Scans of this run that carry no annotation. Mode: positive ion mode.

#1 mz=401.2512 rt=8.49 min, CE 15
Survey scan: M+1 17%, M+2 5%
(158.0944, 14)
(184.8894, 16)
(197.8856, 13)
(200.8620, 10)
(214.9751, 10)
(227.1283, 25)
(281.2418, 21)
(283.2626, 95)
(283.2700, 43)
(284.2732, 12)
(296.2944, 43)
(297.2897, 28)
(297.2999, 100)
(298.3004, 58)
(299.3024, 19)
(304.1225, 13)
(313.0685, 23)
(326.8434, 16)
(331.2716, 17)
(340.1532, 10)
(368.3415, 19)
(401.2495, 12)

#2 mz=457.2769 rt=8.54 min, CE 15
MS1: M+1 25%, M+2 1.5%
(137.9085, 2)
(189.0130, 2)
(194.9693, 2)
(208.7874, 2)
(245.0311, 2)
(279.0346, 2)
(286.1630, 2)
(287.8919, 4)
(288.9613, 2)
(289.2553, 2)
(304.6823, 2)
(306.9760, 2)
(308.8255, 2)
(313.1628, 4)
(323.0531, 2)
(386.7661, 2)
(397.3054, 2)
(398.4882, 2)
(419.6552, 2)
(434.8103, 2)
(437.2610, 2)
(457.2772, 100)

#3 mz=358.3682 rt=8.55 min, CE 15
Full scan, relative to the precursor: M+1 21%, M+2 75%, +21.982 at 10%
(103.0526, 20)
(106.0867, 10)
(115.0882, 10)
(119.0888, 20)
(121.0719, 22)
(160.9688, 22)
(170.9950, 11)
(182.1742, 15)
(207.1061, 31)
(215.1207, 28)
(219.1385, 14)
(222.1023, 14)
(234.0103, 14)
(252.8676, 13)
(274.6945, 13)
(278.1403, 13)
(304.3662, 14)
(314.1626, 11)
(328.1433, 13)
(340.3557, 20)
(349.6538, 26)
(358.3647, 100)

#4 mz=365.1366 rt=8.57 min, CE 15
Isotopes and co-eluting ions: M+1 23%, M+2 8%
(105.0348, 2)
(156.0928, 2)
(163.1110, 3)
(201.1459, 2)
(227.0766, 2)
(243.0979, 3)
(272.9605, 3)
(289.2123, 2)
(318.2434, 2)
(325.1696, 2)
(348.9275, 2)
(365.1358, 100)

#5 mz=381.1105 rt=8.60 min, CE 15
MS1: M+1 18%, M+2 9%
(101.9705, 100)
(110.8789, 43)
(112.1049, 44)
(129.9772, 51)
(141.0740, 40)
(162.1264, 53)
(166.9080, 40)
(187.8340, 42)
(199.0925, 43)
(227.8074, 66)
(232.7986, 43)
(237.7330, 58)
(265.1117, 43)
(277.7975, 40)
(281.2288, 61)
(314.3509, 53)
(317.8862, 60)
(327.6668, 42)
(330.1047, 42)
(338.2155, 56)
(346.2950, 55)
(350.3245, 73)

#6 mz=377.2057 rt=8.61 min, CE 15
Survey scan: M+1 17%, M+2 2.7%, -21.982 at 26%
(136.1169, 43)
(140.9629, 77)
(142.0723, 41)
(200.8596, 64)
(204.0208, 39)
(241.0434, 66)
(258.1821, 70)
(268.7145, 41)
(284.9542, 91)
(289.0512, 36)
(295.1696, 41)
(300.1880, 39)
(301.1021, 75)
(322.2287, 98)
(336.1041, 41)
(339.1594, 48)
(340.3626, 59)
(353.1894, 100)
(356.4300, 64)
(362.1593, 52)
(367.2492, 59)
(377.2072, 98)

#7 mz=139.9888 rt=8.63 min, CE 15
(128.0703, 100)

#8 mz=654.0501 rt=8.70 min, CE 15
(121.0651, 23)
(180.8981, 22)
(222.9837, 22)
(280.9727, 23)
(287.1445, 65)
(314.2170, 30)
(324.7876, 24)
(382.1801, 24)
(403.7667, 37)
(430.1662, 21)
(447.1044, 37)
(462.7809, 21)
(559.3016, 29)
(566.3121, 33)
(610.0258, 60)
(610.3550, 34)
(618.3535, 32)
(630.3623, 51)
(642.6764, 41)
(652.3215, 41)
(654.0416, 100)
(654.0526, 64)

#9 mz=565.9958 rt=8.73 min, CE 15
(103.9670, 3)
(136.9565, 5)
(141.9401, 3)
(210.1554, 3)
(217.0208, 3)
(286.0399, 3)
(325.3378, 3)
(332.7900, 3)
(362.1038, 3)
(371.1624, 4)
(376.4393, 3)
(376.6987, 3)
(418.2845, 3)
(427.2169, 3)
(447.7599, 5)
(459.7909, 3)
(474.7839, 3)
(486.1729, 3)
(489.3536, 4)
(531.6332, 3)
(534.5495, 3)
(565.9965, 100)

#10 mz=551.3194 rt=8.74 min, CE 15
(101.1316, 3)
(111.0795, 3)
(139.0303, 4)
(153.1974, 2)
(162.0530, 3)
(172.0059, 2)
(217.1255, 2)
(283.2370, 3)
(364.1757, 3)
(365.4146, 4)
(370.1138, 4)
(378.0979, 4)
(386.0953, 2)
(386.7554, 2)
(398.3626, 3)
(407.2037, 3)
(419.6786, 2)
(501.7320, 4)
(514.1360, 3)
(523.2979, 3)
(526.9893, 3)
(551.3202, 100)

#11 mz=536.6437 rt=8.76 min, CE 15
(112.8948, 4)
(121.0676, 4)
(128.9525, 8)
(160.0909, 6)
(319.9897, 5)
(405.2075, 9)
(408.2032, 6)
(416.2549, 4)
(434.4305, 5)
(441.7440, 5)
(457.3258, 7)
(465.2480, 4)
(474.8934, 5)
(474.9976, 4)
(480.2720, 5)
(481.1737, 4)
(498.4703, 6)
(503.5971, 5)
(507.2967, 6)
(515.2741, 7)
(524.1465, 14)
(536.6458, 100)

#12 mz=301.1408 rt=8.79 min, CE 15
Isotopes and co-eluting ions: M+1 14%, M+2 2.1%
(106.0722, 43)
(109.1422, 51)
(118.1049, 45)
(136.9687, 47)
(143.0921, 78)
(146.8624, 61)
(165.1550, 47)
(177.1028, 45)
(205.0823, 59)
(212.0978, 41)
(220.9440, 59)
(226.2724, 39)
(233.9069, 43)
(243.0959, 42)
(245.8762, 55)
(247.9966, 100)
(252.7875, 97)
(286.3580, 41)
(289.0195, 47)
(289.1607, 41)
(296.0637, 46)
(301.1383, 67)

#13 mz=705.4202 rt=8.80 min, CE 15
(126.8816, 1)
(139.0776, 1)
(177.1137, 2)
(202.8598, 1)
(305.8244, 1)
(359.1976, 1)
(407.2037, 1)
(435.7885, 1)
(479.2450, 1)
(490.0161, 2)
(508.6517, 5)
(560.4548, 2)
(589.7613, 1)
(611.0892, 1)
(619.6725, 2)
(662.3705, 4)
(662.8538, 1)
(665.5837, 1)
(670.3734, 1)
(671.3904, 1)
(703.6277, 1)
(705.4207, 100)

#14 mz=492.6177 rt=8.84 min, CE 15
(167.0851, 66)
(173.0448, 51)
(184.8894, 83)
(207.8780, 66)
(209.8893, 46)
(224.0286, 100)
(244.8871, 80)
(286.2946, 77)
(291.8615, 89)
(313.8297, 57)
(316.8646, 51)
(325.2117, 57)
(355.2190, 46)
(396.3198, 43)
(406.7930, 74)
(435.3444, 71)
(455.9608, 86)
(466.6629, 60)
(481.2640, 54)

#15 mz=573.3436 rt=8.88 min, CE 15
(128.9550, 13)
(135.1144, 10)
(165.8734, 33)
(239.1658, 14)
(245.0331, 14)
(252.8785, 12)
(290.9585, 11)
(311.2963, 13)
(312.2961, 12)
(312.8623, 10)
(316.8724, 11)
(339.9434, 9)
(344.1333, 9)
(353.8805, 11)
(365.1020, 17)
(390.1237, 30)
(394.6841, 10)
(408.1059, 9)
(415.0497, 17)
(419.4176, 10)
(573.3355, 100)
(573.3499, 51)

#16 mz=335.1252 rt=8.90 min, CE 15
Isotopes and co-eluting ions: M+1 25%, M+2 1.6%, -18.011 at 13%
(119.0878, 96)
(122.9757, 31)
(137.0424, 71)
(160.0191, 50)
(173.1112, 98)
(191.8646, 33)
(211.1102, 40)
(224.1840, 50)
(231.1976, 77)
(255.8582, 100)
(256.1777, 71)
(257.0984, 35)

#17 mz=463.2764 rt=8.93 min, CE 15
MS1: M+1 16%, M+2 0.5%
(125.9592, 12)
(173.0427, 15)
(186.1365, 10)
(203.0735, 10)
(223.8419, 11)
(255.9106, 11)
(260.2078, 11)
(292.3358, 11)
(300.9244, 13)
(321.9816, 11)
(348.8456, 10)
(356.3144, 14)
(363.8831, 10)
(375.1631, 12)
(376.2136, 11)
(399.4527, 15)
(423.1302, 16)
(427.1049, 12)
(435.2251, 15)
(439.1376, 23)
(445.6868, 14)
(463.2742, 100)

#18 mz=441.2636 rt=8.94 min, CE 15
(111.0807, 22)
(164.9232, 18)
(183.0971, 18)
(258.1460, 19)
(267.0921, 22)
(271.1614, 14)
(289.2031, 20)
(294.9799, 22)
(304.8588, 37)
(311.2796, 15)
(322.2168, 16)
(331.1758, 50)
(333.9004, 16)
(359.0849, 13)
(374.1268, 13)
(379.2271, 34)
(380.3401, 20)
(396.9584, 21)
(404.2325, 20)
(423.7019, 17)
(441.2607, 100)
(441.2699, 60)

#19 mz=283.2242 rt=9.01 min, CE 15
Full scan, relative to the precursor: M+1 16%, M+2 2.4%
(106.0164, 23)
(107.0820, 25)
(110.0623, 25)
(111.9886, 20)
(122.1376, 27)
(134.0969, 73)
(136.1351, 24)
(141.0040, 19)
(146.9179, 20)
(156.2048, 21)
(171.9885, 21)
(174.8483, 27)
(175.1894, 25)
(186.8578, 20)
(202.8485, 62)
(212.0004, 23)
(212.1445, 34)
(243.1255, 27)
(259.3098, 29)
(267.1677, 22)
(267.2923, 21)
(283.2242, 100)

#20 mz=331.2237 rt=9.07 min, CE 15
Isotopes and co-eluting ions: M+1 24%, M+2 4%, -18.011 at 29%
(100.1223, 17)
(108.0459, 13)
(128.0526, 12)
(139.8266, 13)
(144.9089, 15)
(145.8496, 13)
(154.0652, 18)
(181.7878, 18)
(201.8515, 18)
(206.8145, 16)
(211.1197, 28)
(215.7983, 13)
(228.1799, 17)
(232.0158, 14)
(251.1275, 14)
(265.0247, 14)
(275.1879, 19)
(282.1068, 14)
(287.0264, 15)
(315.7751, 16)
(329.3205, 19)
(331.2242, 100)

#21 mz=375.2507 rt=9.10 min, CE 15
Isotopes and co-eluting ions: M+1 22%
(109.0995, 18)
(120.9854, 21)
(124.0873, 39)
(169.1026, 24)
(172.1097, 18)
(197.0122, 18)
(226.1821, 24)
(236.0904, 32)
(249.1265, 17)
(275.1603, 22)
(308.1657, 18)
(311.1293, 38)
(332.2149, 28)
(375.2477, 100)

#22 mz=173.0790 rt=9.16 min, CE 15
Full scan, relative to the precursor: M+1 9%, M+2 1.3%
(117.0572, 46)
(118.0645, 100)
(132.0611, 54)
(143.0732, 46)
(144.0834, 27)
(157.0897, 44)
(158.0994, 22)
(171.0830, 29)

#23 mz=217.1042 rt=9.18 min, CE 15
(116.0631, 36)
(128.0615, 29)
(137.1083, 25)
(142.0658, 27)
(143.0718, 100)
(145.8154, 33)
(150.1060, 40)
(162.0336, 27)
(162.1043, 42)
(174.0674, 29)
(179.1668, 36)
(188.0790, 36)
(189.1299, 65)
(217.1031, 53)

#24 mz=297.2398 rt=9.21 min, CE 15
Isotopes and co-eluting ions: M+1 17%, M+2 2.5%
(103.8695, 20)
(126.9641, 18)
(129.0262, 18)
(130.8943, 17)
(144.8826, 15)
(162.0631, 18)
(173.0954, 16)
(199.9222, 14)
(209.1377, 38)
(218.8258, 33)
(220.8973, 17)
(221.2738, 14)
(221.9914, 14)
(231.0013, 15)
(231.2453, 21)
(241.8381, 26)
(242.1303, 15)
(260.2475, 16)
(278.0563, 20)
(282.3064, 17)
(283.2657, 14)
(297.2409, 100)

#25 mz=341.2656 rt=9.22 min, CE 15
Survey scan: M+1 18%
(111.9832, 4)
(133.0418, 4)
(144.0788, 6)
(151.1225, 5)
(156.0430, 3)
(202.0193, 4)
(214.8916, 3)
(225.9340, 5)
(226.1181, 4)
(248.8053, 2)
(258.0619, 3)
(280.2605, 3)
(280.3016, 2)
(280.6952, 4)
(287.0003, 5)
(291.0006, 3)
(326.8432, 4)
(331.9082, 6)
(336.9720, 4)
(341.2675, 100)

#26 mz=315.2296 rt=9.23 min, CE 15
(106.0875, 40)
(142.9608, 51)
(154.9699, 44)
(158.9980, 49)
(172.0389, 58)
(174.0179, 100)
(222.0938, 66)
(260.1172, 49)
(272.1913, 33)
(299.1297, 62)

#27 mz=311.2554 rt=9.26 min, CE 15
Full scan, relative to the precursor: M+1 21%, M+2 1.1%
(101.0041, 64)
(104.1225, 49)
(108.9320, 30)
(113.0254, 31)
(125.9249, 30)
(146.9557, 56)
(152.9523, 31)
(156.1693, 31)
(159.8128, 63)
(168.8506, 48)
(175.0012, 29)
(201.9030, 44)
(212.1323, 33)
(214.1279, 35)
(247.3079, 35)
(253.2241, 30)
(281.3420, 36)
(284.9682, 48)
(287.8320, 30)
(295.6800, 41)
(296.2990, 56)
(311.2546, 100)

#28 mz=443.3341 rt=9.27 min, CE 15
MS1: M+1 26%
(141.8704, 2)
(186.9124, 1)
(210.9960, 2)
(238.9562, 2)
(242.0783, 1)
(261.1518, 2)
(269.0914, 1)
(272.0359, 2)
(277.2081, 2)
(285.9897, 2)
(309.1664, 3)
(315.0855, 2)
(326.2744, 2)
(326.2943, 2)
(334.2686, 2)
(334.3222, 2)
(371.0652, 2)
(405.0263, 2)
(405.3833, 2)
(423.9409, 2)
(424.7906, 3)
(443.3331, 100)

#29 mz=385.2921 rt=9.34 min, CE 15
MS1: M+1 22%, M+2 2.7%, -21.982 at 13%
(106.9164, 2)
(115.0348, 2)
(117.8421, 2)
(135.0992, 2)
(158.1859, 2)
(169.8318, 3)
(170.0955, 3)
(176.8894, 3)
(188.7734, 3)
(198.0887, 3)
(198.8925, 2)
(202.8994, 4)
(228.2483, 2)
(267.1566, 2)
(272.2317, 2)
(297.3499, 2)
(309.7411, 2)
(316.6931, 2)
(317.9399, 3)
(328.2473, 3)
(349.7888, 2)
(385.2928, 100)

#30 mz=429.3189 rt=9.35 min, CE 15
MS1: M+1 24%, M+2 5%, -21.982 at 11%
(138.1339, 4)
(158.9638, 8)
(168.9832, 5)
(173.8458, 10)
(219.2531, 5)
(227.9589, 5)
(282.2810, 10)
(283.2670, 12)
(299.1341, 5)
(306.1652, 4)
(311.2902, 12)
(311.9033, 5)
(312.2976, 20)
(345.0843, 4)
(357.8749, 5)
(372.1722, 7)
(377.9708, 9)
(392.2855, 7)
(402.9989, 5)
(404.4179, 5)
(410.0813, 8)
(429.3174, 100)

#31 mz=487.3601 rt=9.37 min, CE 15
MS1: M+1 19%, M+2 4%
(128.9570, 3)
(136.9601, 4)
(192.0706, 4)
(198.8782, 4)
(200.8662, 6)
(201.8682, 3)
(216.0963, 3)
(222.1126, 3)
(244.8878, 4)
(245.1117, 3)
(253.8864, 2)
(258.8168, 3)
(272.1401, 5)
(282.8518, 2)
(340.7434, 2)
(344.8133, 3)
(366.7929, 3)
(381.7227, 2)
(413.3394, 3)
(428.0510, 2)
(447.2484, 4)
(487.3587, 100)

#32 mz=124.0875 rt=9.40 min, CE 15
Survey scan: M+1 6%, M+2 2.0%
(100.8877, 45)
(102.9112, 43)
(107.9160, 36)
(108.0613, 55)
(111.0677, 42)
(112.9444, 45)
(114.0341, 32)
(115.0359, 83)
(118.8999, 30)
(120.0458, 40)
(120.9043, 45)
(124.0887, 100)

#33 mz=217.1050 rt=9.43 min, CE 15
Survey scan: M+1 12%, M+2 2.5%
(115.0550, 45)
(119.0613, 60)
(128.0631, 100)
(135.0693, 60)
(136.0213, 36)
(136.0879, 38)
(151.0983, 69)
(158.0963, 40)
(160.1095, 93)
(163.0998, 38)
(167.0700, 55)
(172.0878, 43)
(174.0838, 45)
(189.0701, 100)
(189.2351, 86)
(201.1578, 88)
(202.0868, 40)
(217.1063, 45)

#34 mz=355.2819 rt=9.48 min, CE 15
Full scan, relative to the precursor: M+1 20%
(110.8587, 1)
(127.9134, 2)
(157.1934, 2)
(175.0414, 2)
(182.0037, 1)
(190.8720, 1)
(209.1439, 2)
(221.8141, 2)
(239.2211, 3)
(247.9913, 2)
(251.8210, 2)
(254.2500, 2)
(277.1637, 2)
(282.3380, 2)
(285.2836, 2)
(287.0456, 2)
(313.9382, 3)
(316.8492, 2)
(340.1075, 2)
(346.1713, 2)
(348.7690, 1)
(355.2814, 100)

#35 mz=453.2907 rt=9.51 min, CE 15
(120.0023, 38)
(144.9260, 29)
(147.0815, 23)
(184.8867, 33)
(184.8913, 98)
(185.8922, 29)
(194.8785, 31)
(200.8580, 30)
(202.8869, 35)
(229.1433, 25)
(249.1383, 28)
(252.8780, 24)
(270.8740, 22)
(297.1686, 30)
(301.1410, 29)
(337.1371, 58)
(369.2054, 25)
(395.1618, 23)
(413.2640, 35)
(415.2701, 29)
(416.2726, 41)
(453.2867, 100)

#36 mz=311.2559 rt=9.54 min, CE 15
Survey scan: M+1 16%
(103.1011, 5)
(131.8706, 6)
(132.0913, 5)
(132.8477, 6)
(143.0615, 6)
(152.8739, 6)
(161.0638, 4)
(165.9279, 5)
(167.9856, 5)
(170.0133, 6)
(180.1944, 5)
(187.8371, 5)
(197.9384, 5)
(202.9408, 5)
(246.1635, 5)
(254.2807, 5)
(259.1867, 4)
(262.1888, 5)
(282.1514, 7)
(285.8977, 5)
(309.1224, 5)
(311.2556, 100)

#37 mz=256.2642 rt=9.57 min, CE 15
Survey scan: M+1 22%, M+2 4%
(133.0897, 38)
(134.0986, 32)
(146.0978, 43)
(165.0454, 100)
(168.0830, 38)
(170.0784, 40)
(171.1169, 38)
(172.1745, 27)
(174.1062, 27)
(186.0888, 43)
(187.1039, 33)
(187.1285, 27)
(198.1259, 45)
(218.1178, 37)
(228.1718, 23)
(229.1657, 57)
(230.1219, 33)
(240.1124, 43)
(256.2612, 94)
(256.2670, 83)

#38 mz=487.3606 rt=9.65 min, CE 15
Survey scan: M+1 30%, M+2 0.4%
(158.9621, 40)
(186.9094, 27)
(216.8380, 25)
(216.9222, 25)
(226.9519, 21)
(228.9879, 33)
(232.9685, 27)
(233.8107, 22)
(242.8491, 22)
(257.0194, 23)
(278.1192, 28)
(283.1674, 32)
(287.1964, 21)
(334.1576, 25)
(339.2537, 57)
(429.2182, 34)
(444.2507, 25)
(445.2751, 25)
(453.2932, 27)
(481.9722, 33)
(482.3545, 29)
(487.3625, 100)

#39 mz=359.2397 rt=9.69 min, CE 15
(144.0735, 3)
(179.0374, 11)
(185.8891, 4)
(200.0748, 7)
(207.8523, 7)
(210.1162, 7)
(211.1500, 4)
(217.9089, 4)
(220.0887, 5)
(224.0294, 4)
(230.0822, 5)
(230.1861, 6)
(250.1261, 4)
(283.1351, 4)
(300.8156, 4)
(304.7638, 4)
(317.2118, 3)
(319.1929, 6)
(319.7424, 4)
(329.8583, 6)
(335.3783, 6)
(359.2389, 100)

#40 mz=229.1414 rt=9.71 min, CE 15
(130.0651, 100)
(133.0661, 73)
(134.0719, 68)
(135.0678, 57)
(136.0730, 62)
(136.0866, 51)
(142.0867, 84)
(144.0787, 38)
(145.0790, 41)
(157.0883, 43)
(159.0895, 43)
(161.1075, 81)
(169.0679, 54)
(173.1099, 59)
(174.1064, 59)
(184.0875, 62)
(185.0933, 41)
(189.1121, 43)
(196.1033, 87)
(213.1130, 100)

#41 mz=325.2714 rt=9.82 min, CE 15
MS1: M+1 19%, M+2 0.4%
(126.1165, 19)
(131.8710, 30)
(134.9938, 28)
(159.0805, 20)
(177.1227, 32)
(180.0984, 20)
(187.8861, 22)
(191.1040, 27)
(197.1649, 27)
(203.9634, 26)
(215.1222, 21)
(220.0723, 18)
(233.1057, 22)
(236.0637, 19)
(255.9147, 30)
(258.7469, 20)
(263.2053, 21)
(285.1832, 20)
(286.1324, 24)
(308.1198, 27)
(308.2023, 28)
(325.2691, 100)

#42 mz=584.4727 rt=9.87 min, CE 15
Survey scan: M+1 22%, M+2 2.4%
(102.9031, 84)
(133.0853, 49)
(149.8730, 49)
(189.8865, 53)
(215.9955, 57)
(217.9786, 77)
(321.9209, 56)
(328.6744, 54)
(331.7662, 51)
(377.9876, 57)
(383.0992, 59)
(391.7877, 64)
(414.3762, 69)
(448.0875, 54)
(473.9278, 52)
(494.3530, 63)
(512.8398, 53)
(565.3118, 100)
(567.4417, 59)
(572.5366, 54)
(575.8829, 54)
(576.8504, 63)

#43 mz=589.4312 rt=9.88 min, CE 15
(144.9273, 5)
(216.8345, 7)
(243.1623, 8)
(272.9343, 4)
(275.0315, 4)
(340.9272, 4)
(353.3797, 7)
(361.9058, 5)
(367.0623, 5)
(385.0180, 7)
(395.3348, 7)
(458.9572, 8)
(521.2907, 6)
(521.7026, 5)
(538.2972, 10)
(540.8085, 5)
(547.5280, 5)
(547.8621, 4)
(558.4285, 5)
(565.3186, 4)
(583.2092, 5)
(589.4238, 100)

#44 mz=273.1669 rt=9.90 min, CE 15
(119.0870, 21)
(120.0793, 16)
(121.0921, 14)
(125.9911, 41)
(131.0725, 21)
(131.0870, 30)
(142.9721, 14)
(146.1004, 39)
(151.1047, 16)
(176.1410, 20)
(180.0858, 18)
(191.1100, 19)
(214.1575, 18)
(215.1117, 19)
(216.0769, 25)
(222.0547, 23)
(229.1449, 18)
(244.2101, 15)
(273.1674, 100)

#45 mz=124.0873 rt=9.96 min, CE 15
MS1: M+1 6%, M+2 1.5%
(124.0873, 100)

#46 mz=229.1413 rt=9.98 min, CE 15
(107.0600, 38)
(125.0850, 50)
(143.0868, 41)
(146.0740, 34)
(150.1141, 43)
(154.0650, 45)
(159.1024, 72)
(171.0810, 60)
(171.1002, 28)
(173.1037, 79)
(174.1322, 43)
(175.0726, 41)
(175.0972, 26)
(178.0825, 50)
(190.1204, 33)
(195.0791, 38)
(229.1398, 100)

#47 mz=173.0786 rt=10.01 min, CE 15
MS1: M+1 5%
(101.8915, 91)
(102.0415, 95)
(102.8641, 57)
(105.0573, 67)
(116.9446, 100)
(124.8988, 53)
(128.8930, 49)
(131.0868, 63)
(133.0593, 52)
(134.0974, 91)
(135.0945, 70)
(136.1044, 58)
(138.9879, 67)
(147.0503, 72)
(148.0862, 58)
(152.1694, 65)
(155.1046, 81)
(157.0895, 51)
(158.0843, 84)
(161.0908, 63)
(161.1400, 47)
(161.8794, 60)

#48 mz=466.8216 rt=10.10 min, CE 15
(112.8971, 62)
(128.9534, 56)
(185.8891, 41)
(197.8639, 37)
(214.1781, 70)
(252.8733, 33)
(360.1299, 27)
(382.1445, 23)
(448.3350, 22)
(466.8238, 100)

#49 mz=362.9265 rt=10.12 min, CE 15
(121.1037, 100)
(153.0394, 37)
(172.9443, 35)
(210.9363, 47)
(232.0694, 58)
(251.1273, 40)
(257.0797, 72)
(262.9855, 47)
(296.9388, 56)
(305.1965, 60)
(316.1512, 37)

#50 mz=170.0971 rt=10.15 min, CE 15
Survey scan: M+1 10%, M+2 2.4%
(101.1355, 26)
(104.1281, 22)
(108.8885, 21)
(111.0908, 26)
(111.1331, 23)
(117.0889, 21)
(118.1340, 55)
(118.9929, 19)
(119.9526, 34)
(130.0663, 32)
(137.0776, 34)
(141.0710, 30)
(142.8771, 19)
(144.0826, 19)
(145.8388, 32)
(152.0615, 59)
(154.9247, 26)
(163.1618, 38)
(167.0760, 21)
(168.0832, 51)
(170.0992, 100)

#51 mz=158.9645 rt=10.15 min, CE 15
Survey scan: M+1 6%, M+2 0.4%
(102.0337, 43)
(103.0561, 97)
(104.0504, 43)
(121.0640, 40)
(122.0704, 100)
(134.0697, 63)
(143.0738, 63)
(143.0778, 32)
(157.0889, 71)

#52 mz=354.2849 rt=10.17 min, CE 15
(110.0726, 42)
(148.0633, 97)
(165.0159, 39)
(182.1034, 44)
(215.1201, 42)
(240.0536, 100)
(270.1402, 94)
(273.1126, 42)
(297.1085, 44)
(314.3506, 81)

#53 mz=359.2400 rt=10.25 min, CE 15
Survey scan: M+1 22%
(115.0659, 3)
(129.0712, 3)
(161.0842, 3)
(185.1098, 3)
(202.1198, 3)
(214.1793, 3)
(221.2184, 4)
(224.0286, 3)
(225.9455, 3)
(231.1792, 2)
(241.0231, 6)
(267.9781, 3)
(269.2432, 7)
(277.1341, 10)
(277.1445, 3)
(305.0904, 6)
(318.2357, 4)
(320.1664, 3)
(321.1390, 3)
(359.2410, 100)

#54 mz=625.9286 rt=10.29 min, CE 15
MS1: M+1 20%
(111.9799, 87)
(166.0859, 44)
(224.2216, 50)
(317.2618, 100)
(376.8028, 48)
(402.4565, 59)
(427.0345, 61)
(442.5442, 100)
(452.4401, 65)
(502.2196, 43)
(520.7421, 52)
(527.3235, 54)
(527.4275, 69)
(533.3087, 76)
(550.1855, 48)
(556.1235, 83)
(571.4442, 76)
(583.5804, 83)
(588.8329, 44)
(589.7020, 83)
(602.4136, 65)
(616.6682, 76)

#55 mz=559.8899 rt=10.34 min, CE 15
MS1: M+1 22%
(106.9492, 100)
(113.8605, 55)
(122.9236, 49)
(145.8829, 62)
(190.1399, 44)
(225.8882, 45)
(239.3004, 80)
(296.2912, 55)
(296.7206, 46)
(306.1152, 66)
(333.6586, 48)
(336.8872, 99)
(348.6948, 52)
(411.1297, 56)
(437.6945, 70)
(451.2006, 59)
(493.2604, 76)
(494.2880, 49)
(502.3352, 54)
(504.1406, 89)
(532.6922, 56)
(545.4844, 83)

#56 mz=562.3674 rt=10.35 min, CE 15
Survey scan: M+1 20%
(102.1185, 39)
(158.8765, 29)
(174.0673, 52)
(177.0102, 35)
(199.1603, 35)
(244.8416, 38)
(278.8595, 39)
(289.3282, 32)
(290.8739, 43)
(331.2555, 63)
(354.8553, 34)
(407.2791, 34)
(408.8110, 46)
(452.1074, 31)
(463.4769, 74)
(469.2175, 50)
(472.2507, 34)
(478.3279, 49)
(483.6866, 32)
(536.9148, 45)
(559.7764, 34)
(562.3706, 100)

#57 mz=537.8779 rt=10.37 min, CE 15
(160.8985, 40)
(200.8632, 77)
(231.9065, 75)
(265.0223, 26)
(267.0172, 47)
(268.8499, 60)
(281.0504, 58)
(282.0550, 33)
(283.0533, 75)
(289.0905, 37)
(342.0170, 26)
(354.8926, 35)
(378.2130, 56)
(385.1620, 93)
(417.0240, 26)
(427.2603, 51)
(471.3432, 61)
(473.3677, 49)
(498.0175, 100)
(515.3588, 39)
(516.1159, 30)
(517.3390, 68)

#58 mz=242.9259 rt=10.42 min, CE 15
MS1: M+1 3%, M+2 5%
(124.0868, 69)
(128.0480, 78)
(132.0762, 62)
(143.0636, 100)
(145.0892, 87)
(149.1223, 73)
(158.8995, 73)
(170.1695, 75)
(172.1151, 60)
(174.0325, 58)
(179.0479, 76)
(181.9668, 73)
(186.1705, 73)
(186.9040, 91)
(202.1386, 58)
(210.2697, 62)
(211.9082, 69)
(225.7507, 60)
(227.1183, 58)
(228.2106, 62)
(233.0692, 67)
(238.9151, 89)

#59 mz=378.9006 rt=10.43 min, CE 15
(147.0060, 39)
(147.0953, 47)
(179.0288, 44)
(184.2351, 25)
(185.0137, 83)
(188.0705, 56)
(198.8722, 31)
(247.8725, 44)
(250.0053, 25)
(260.8900, 100)
(293.1363, 27)
(302.8165, 31)
(308.7863, 42)
(310.8524, 32)
(310.9773, 27)
(323.8160, 51)
(329.7142, 51)
(336.9095, 31)
(357.7354, 47)
(365.0154, 41)
(372.3536, 41)
(373.9954, 32)

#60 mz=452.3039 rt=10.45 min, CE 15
(112.8973, 73)
(116.0516, 35)
(143.9011, 30)
(211.9719, 24)
(234.8060, 23)
(248.8679, 24)
(301.2040, 58)
(322.0864, 100)
(327.1438, 38)
(333.0639, 56)
(366.9318, 32)
(372.1758, 30)

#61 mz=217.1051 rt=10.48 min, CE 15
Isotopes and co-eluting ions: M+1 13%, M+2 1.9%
(110.0635, 48)
(116.0492, 38)
(119.0536, 36)
(130.0396, 23)
(133.0766, 61)
(155.0625, 24)
(155.0917, 57)
(159.0917, 23)
(160.0856, 23)
(163.1404, 29)
(169.0869, 22)
(172.0927, 36)
(174.1277, 22)
(175.8259, 23)
(176.1122, 30)
(176.1194, 46)
(177.0790, 28)
(184.8057, 46)
(202.1044, 30)
(203.0827, 23)
(204.0822, 48)
(217.1046, 100)

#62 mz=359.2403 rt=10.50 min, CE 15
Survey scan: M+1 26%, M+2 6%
(101.9453, 4)
(134.0618, 4)
(158.9657, 9)
(163.1502, 4)
(212.0515, 5)
(236.2252, 3)
(249.9409, 5)
(268.3008, 3)
(288.1915, 7)
(301.2533, 9)
(315.2177, 5)
(315.3488, 6)
(319.1274, 3)
(319.2874, 5)
(336.8721, 3)
(359.2416, 100)

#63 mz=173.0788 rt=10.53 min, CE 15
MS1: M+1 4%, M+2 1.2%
(106.0640, 54)
(108.1164, 67)
(108.9269, 54)
(116.1156, 71)
(118.0643, 40)
(119.0856, 31)
(130.0648, 44)
(135.0998, 42)
(137.0819, 31)
(138.1622, 54)
(142.0785, 40)
(144.0824, 35)
(145.1009, 40)
(147.1857, 37)
(150.1526, 31)
(154.0372, 52)
(154.8584, 50)
(161.0938, 100)
(161.1975, 40)
(161.8023, 40)
(165.8365, 38)
(171.0557, 92)

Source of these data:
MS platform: Waters SYNAPT G2-S
